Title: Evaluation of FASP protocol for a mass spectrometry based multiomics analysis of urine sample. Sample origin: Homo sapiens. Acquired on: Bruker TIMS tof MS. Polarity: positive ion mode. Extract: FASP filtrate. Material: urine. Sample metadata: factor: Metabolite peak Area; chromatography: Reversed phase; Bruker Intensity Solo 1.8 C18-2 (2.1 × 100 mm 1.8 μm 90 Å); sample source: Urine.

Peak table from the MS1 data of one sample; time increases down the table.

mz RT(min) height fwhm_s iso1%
226.177 10.43 1.9e3 8 25
574.334 10.43 1.8e3 9 -
324.246 10.44 3.6e3 6 22
439.188 10.44 2.8e3 18 24
476.185 10.44 2.3e3 9 -
626.345 10.45 3.1e3 5 37
355.204 10.46 2.0e3 10 30
260.255 10.47 4.3e3 5 16
271.202 10.47 4.2e3 5 30
431.237 10.47 1.9e3 9 -
275.233 10.47 1.8e3 10 -
454.170 10.50 1.8e3 13 -
343.194 10.51 3.6e3 8 -
573.331 10.52 5.4e3 10 -
477.278 10.52 5.0e3 10 34
433.252 10.52 2.8e3 9 -
235.128 10.52 2.0e3 9 -
307.112 10.52 1.7e3 2 -
258.226 10.52 7.7e3 9 -
301.248 10.52 3.3e3 5 -
283.238 10.52 2.4e3 4 -
323.180 10.52 2.1e3 10 28
495.216 10.52 2.0e3 5 33
267.119 10.52 1.9e3 17 -
164.035 10.52 1.8e3 10 -
253.138 10.55 3.8e3 10 -
369.147 10.55 3.6e3 10 -
288.285 10.57 1.8e3 5 -
485.229 10.57 1.7e3 9 -
368.184 10.58 6.9e3 6 26
344.184 10.58 2.3e3 9 29
246.107 10.58 1.9e3 5 -
386.194 10.59 5.3e3 6 -
224.125 10.59 2.7e3 10 26
272.255 10.60 5.1e3 6 14
436.188 10.61 1.7e3 10 31
299.192 10.63 3.2e3 4 24
376.207 10.63 2.6e3 4 -
405.258 10.64 3.7e3 8 32
476.185 10.64 3.2e3 10 -
299.106 10.64 3.0e3 10 -
194.007 10.64 2.0e3 10 -
167.991 10.65 2.8e3 10 -
505.196 10.66 1.8e3 5 33
441.204 10.67 2.7e3 12 33
230.245 10.67 2.7e3 6 -
238.177 10.69 2.7e3 10 -
414.206 10.70 7.0e3 10 34
321.173 10.70 2.8e3 5 31
281.168 10.70 1.8e3 5 -
212.017 10.72 7.5e3 9 14
739.467 10.73 2.8e3 5 -
486.290 10.73 2.0e3 10 -
933.395 10.74 4.9e3 11 54
291.116 10.74 2.1e3 11 21
735.384 10.75 3.3e3 7 54
153.052 10.75 2.4e3 7 -
369.147 10.76 5.4e3 6 20
462.191 10.76 4.1e3 12 -
445.164 10.76 3.9e3 6 27
483.118 10.77 2.5e3 7 24
911.303 10.78 2.4e3 6 51
268.260 10.79 2.5e3 4 -
215.176 10.82 5.0e3 11 -
311.143 10.82 3.2e3 11 16
215.161 10.82 2.1e3 6 -
275.122 10.82 1.8e3 11 -
467.257 10.83 8.0e3 5 25
757.478 10.83 6.8e3 5 46
199.145 10.83 3.3e3 5 -
505.211 10.83 2.5e3 11 -
957.496 10.83 2.0e3 6 -
897.487 10.86 4.8e3 6 65
450.250 10.86 4.2e3 7 24
835.397 10.86 2.3e3 5 -
740.471 10.87 5.0e3 5 34
951.538 10.88 1.9e3 6 -
324.117 10.91 1.8e3 5 -
413.172 10.94 4.7e3 11 26
269.186 10.95 2.5e3 11 -
335.189 10.96 2.1e3 9 34
199.145 10.96 1.7e3 4 -
956.493 10.97 5.8e3 3 -
897.487 10.97 4.7e3 3 -
993.540 10.97 3.8e3 4 71
950.534 10.97 3.7e3 3 64
757.478 10.97 2.8e3 3 -
739.468 10.98 9.5e3 3 55
409.143 10.98 8.3e3 6 21
313.208 11.01 3.9e3 10 -
299.233 11.12 5.6e3 6 31
533.264 11.12 3.5e3 4 38
317.243 11.13 3.8e3 6 28
475.262 11.13 2.2e3 5 -
571.315 11.13 2.1e3 4 38
325.157 11.20 2.6e3 8 -
437.209 11.21 3.5e3 11 -
279.228 11.21 1.9e3 3 -
473.269 11.21 1.9e3 5 22
515.217 11.21 1.8e3 5 37
